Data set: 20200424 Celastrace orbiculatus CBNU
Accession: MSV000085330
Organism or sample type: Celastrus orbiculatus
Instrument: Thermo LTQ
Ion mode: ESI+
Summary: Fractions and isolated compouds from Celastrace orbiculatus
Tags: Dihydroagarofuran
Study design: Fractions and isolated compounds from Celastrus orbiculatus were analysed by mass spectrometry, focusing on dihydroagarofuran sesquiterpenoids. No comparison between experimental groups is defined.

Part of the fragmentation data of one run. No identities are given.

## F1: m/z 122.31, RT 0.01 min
above 30% of base peak at m/z 101.91.
10-30% at m/z 110.13 110.78.
below 10% at m/z 104.92 100.91.

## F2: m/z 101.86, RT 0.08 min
above 30% of base peak at m/z 90.30 81.37.
10-30% at m/z 99.21.

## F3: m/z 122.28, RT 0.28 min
above 30% of base peak at m/z 101.92.
10-30% at m/z 110.71 101.23 109.87.
below 10% at m/z 104.90 78.85 80.78.

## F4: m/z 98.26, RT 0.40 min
above 30% of base peak at m/z 98.22 89.40.
10-30% at m/z 88.75.

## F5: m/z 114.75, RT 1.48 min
above 30% of base peak at m/z 96.90.
10-30% at m/z 93.46 102.30 72.83 103.32 94.33.
below 10% at m/z 68.90 86.91 82.82 95.84 73.86.

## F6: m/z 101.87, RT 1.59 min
above 30% of base peak at m/z 90.29 81.35.
10-30% at m/z 99.19.

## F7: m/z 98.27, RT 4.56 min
above 30% of base peak at m/z 89.39 98.30.
10-30% at m/z 88.77.

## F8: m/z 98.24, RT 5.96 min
above 30% of base peak at m/z 98.26 89.37.
10-30% at m/z 88.76.

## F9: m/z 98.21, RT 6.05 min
above 30% of base peak at m/z 89.26 98.38.

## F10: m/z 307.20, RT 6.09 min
above 30% of base peak at m/z 138.91 289.14 150.88.
below 10% at m/z 180.93 168.99.

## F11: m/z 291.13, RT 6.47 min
above 30% of base peak at m/z 122.88 138.97 164.94 273.03 150.91.
below 10% at m/z 146.93.

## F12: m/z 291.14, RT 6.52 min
above 30% of base peak at m/z 122.85 138.97 164.90 150.99 273.15.
below 10% at m/z 147.01.

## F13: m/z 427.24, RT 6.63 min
above 30% of base peak at m/z 409.27 301.06 275.12.
10-30% at m/z 287.08 138.92.
below 10% at m/z 283.07 247.07.

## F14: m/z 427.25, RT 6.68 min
above 30% of base peak at m/z 409.25 301.10 275.07.
10-30% at m/z 287.16 247.08.
below 10% at m/z 138.97 283.11.

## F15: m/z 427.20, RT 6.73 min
above 30% of base peak at m/z 409.14 301.12 275.08.
10-30% at m/z 287.08 139.03.
below 10% at m/z 247.13 283.11 259.11.

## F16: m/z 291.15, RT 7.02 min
above 30% of base peak at m/z 122.87 138.95 164.94 273.14.
10-30% at m/z 150.96.
below 10% at m/z 146.92.

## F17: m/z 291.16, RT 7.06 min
above 30% of base peak at m/z 122.87 138.93 164.93.
10-30% at m/z 150.97 273.13.
below 10% at m/z 146.96.

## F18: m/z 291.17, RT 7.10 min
above 30% of base peak at m/z 122.86 138.91 165.01 273.07 150.93.
below 10% at m/z 147.00.

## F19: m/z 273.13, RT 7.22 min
above 30% of base peak at m/z 243.12 118.96 146.87 150.90 255.16.
10-30% at m/z 122.88 245.07 231.09.
below 10% at m/z 106.85.

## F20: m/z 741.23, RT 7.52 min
above 30% of base peak at m/z 433.16 287.06.
10-30% at m/z 579.28 595.34.

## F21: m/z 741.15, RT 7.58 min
above 30% of base peak at m/z 433.26 287.08.
10-30% at m/z 579.25 595.33.

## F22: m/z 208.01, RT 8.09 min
above 30% of base peak at m/z 190.00 165.98 162.00.

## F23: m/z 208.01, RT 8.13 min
above 30% of base peak at m/z 189.92 165.97 162.04.
below 10% at m/z 166.95.

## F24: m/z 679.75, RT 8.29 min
above 30% of base peak at m/z 661.69 662.75.
10-30% at m/z 435.40.
below 10% at m/z 336.39 436.46 209.08 453.52.

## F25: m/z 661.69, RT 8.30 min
above 30% of base peak at m/z 643.63 452.49 562.51 436.41 435.42.
10-30% at m/z 644.67 336.25 326.35 337.22 563.52 453.46 210.12 561.52.
below 10% at m/z 437.44 309.37 209.12 535.54 226.25 544.51 327.40 617.67.

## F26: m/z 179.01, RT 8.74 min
above 30% of base peak at m/z 160.96 132.97 106.98.
10-30% at m/z 120.95 150.95 92.93 135.04 136.97.

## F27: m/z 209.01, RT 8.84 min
above 30% of base peak at m/z 191.03 173.07 163.03.
10-30% at m/z 181.01 148.95 106.94 96.86.
below 10% at m/z 145.04.

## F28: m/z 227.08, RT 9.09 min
above 30% of base peak at m/z 209.01 227.01.
10-30% at m/z 163.02 181.11.
below 10% at m/z 191.10 139.04 185.03.

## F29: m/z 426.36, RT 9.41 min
above 30% of base peak at m/z 380.20 408.23.
10-30% at m/z 381.23 366.19.
below 10% at m/z 390.22 324.16 348.15.

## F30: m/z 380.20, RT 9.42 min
above 30% of base peak at m/z 320.18 362.25 278.23 302.25 350.17.
10-30% at m/z 344.17 326.27 290.27 276.20 321.28.
below 10% at m/z 233.13 352.25 279.18 155.99 334.26 303.25 119.90 363.33 286.19 142.93 292.27 316.14 199.05 351.26 289.45 288.07.

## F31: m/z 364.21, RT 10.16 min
above 30% of base peak at m/z 262.13 304.16 274.13 334.19 346.24 260.04 286.13.
10-30% at m/z 328.19 336.20 263.19.
below 10% at m/z 318.06 300.11 246.14 275.19 276.14 305.19 226.05 216.98 244.11 335.27 347.29 258.18 261.19 316.12 195.97 144.98.

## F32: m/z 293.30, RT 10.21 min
above 30% of base peak at m/z 275.22.
10-30% at m/z 257.19 185.11.
below 10% at m/z 239.23 223.18 171.08 157.03 151.02.

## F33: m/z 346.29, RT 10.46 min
above 30% of base peak at m/z 172.91 311.05 293.24 275.30.
10-30% at m/z 213.01 155.01.
below 10% at m/z 328.22.

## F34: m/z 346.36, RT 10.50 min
above 30% of base peak at m/z 212.96 293.17 311.16 275.21 172.92.
10-30% at m/z 154.96.
below 10% at m/z 310.56 195.15 328.23 329.14.

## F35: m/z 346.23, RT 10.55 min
above 30% of base peak at m/z 212.95 293.15 311.09 275.20 172.93.
10-30% at m/z 253.06.
below 10% at m/z 155.04 328.10 195.06.

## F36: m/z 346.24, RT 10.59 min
above 30% of base peak at m/z 293.19 311.26 212.96 253.08 275.26 172.93.
10-30% at m/z 310.63.
below 10% at m/z 328.20 155.03 195.11 235.21 329.16.

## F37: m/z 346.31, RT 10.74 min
above 30% of base peak at m/z 253.08 293.27 311.22 212.97 275.23.
10-30% at m/z 310.57 329.19.
below 10% at m/z 328.20 235.16 292.67.

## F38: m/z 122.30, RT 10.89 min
above 30% of base peak at m/z 101.90.
10-30% at m/z 110.82 110.20.
below 10% at m/z 80.76 104.91 78.88.

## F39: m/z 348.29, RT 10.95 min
above 30% of base peak at m/z 213.05 172.90 295.25 313.15.
10-30% at m/z 155.02.
below 10% at m/z 195.03 312.48 330.22.

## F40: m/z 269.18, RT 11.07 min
above 30% of base peak at m/z 237.26 219.23 251.11.
10-30% at m/z 241.10 213.19.
below 10% at m/z 227.17 225.14 223.08 196.99 199.06 157.10 233.19 108.78 142.98 215.16.

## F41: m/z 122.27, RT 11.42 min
above 30% of base peak at m/z 101.91.
10-30% at m/z 110.77 80.79.
below 10% at m/z 110.10 104.84 78.89.

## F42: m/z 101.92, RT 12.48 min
above 30% of base peak at m/z 90.28 81.38.
10-30% at m/z 98.96.

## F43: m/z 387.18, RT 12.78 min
above 30% of base peak at m/z 281.09 263.11 265.16 126.95.
10-30% at m/z 369.29 118.98 233.05 245.05.
below 10% at m/z 144.96 136.93 203.05.

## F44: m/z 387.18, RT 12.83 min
above 30% of base peak at m/z 281.12 263.09.
10-30% at m/z 265.21 369.34 126.88 118.90 233.06 245.01.
below 10% at m/z 144.98 136.94 203.17.

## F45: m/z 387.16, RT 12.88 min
above 30% of base peak at m/z 281.14 263.13 265.15.
10-30% at m/z 126.87 369.27 118.96 245.07 233.04 144.93.
below 10% at m/z 136.98 203.04.

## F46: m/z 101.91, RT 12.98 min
above 30% of base peak at m/z 90.25 81.39.
10-30% at m/z 99.16.

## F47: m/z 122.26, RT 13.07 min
above 30% of base peak at m/z 101.80.
10-30% at m/z 110.74 80.77.
below 10% at m/z 104.90 110.02 78.84.

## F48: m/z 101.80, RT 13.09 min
above 30% of base peak at m/z 90.29 81.34.
10-30% at m/z 99.23.

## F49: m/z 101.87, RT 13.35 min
above 30% of base peak at m/z 90.30 81.39.
10-30% at m/z 99.12.

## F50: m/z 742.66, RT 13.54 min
above 30% of base peak at m/z 675.48 657.50.
10-30% at m/z 449.34 639.61.
below 10% at m/z 461.44.

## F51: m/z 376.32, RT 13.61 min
above 30% of base peak at m/z 302.30 293.27.
10-30% at m/z 358.28 209.05 292.26.
below 10% at m/z 275.21.
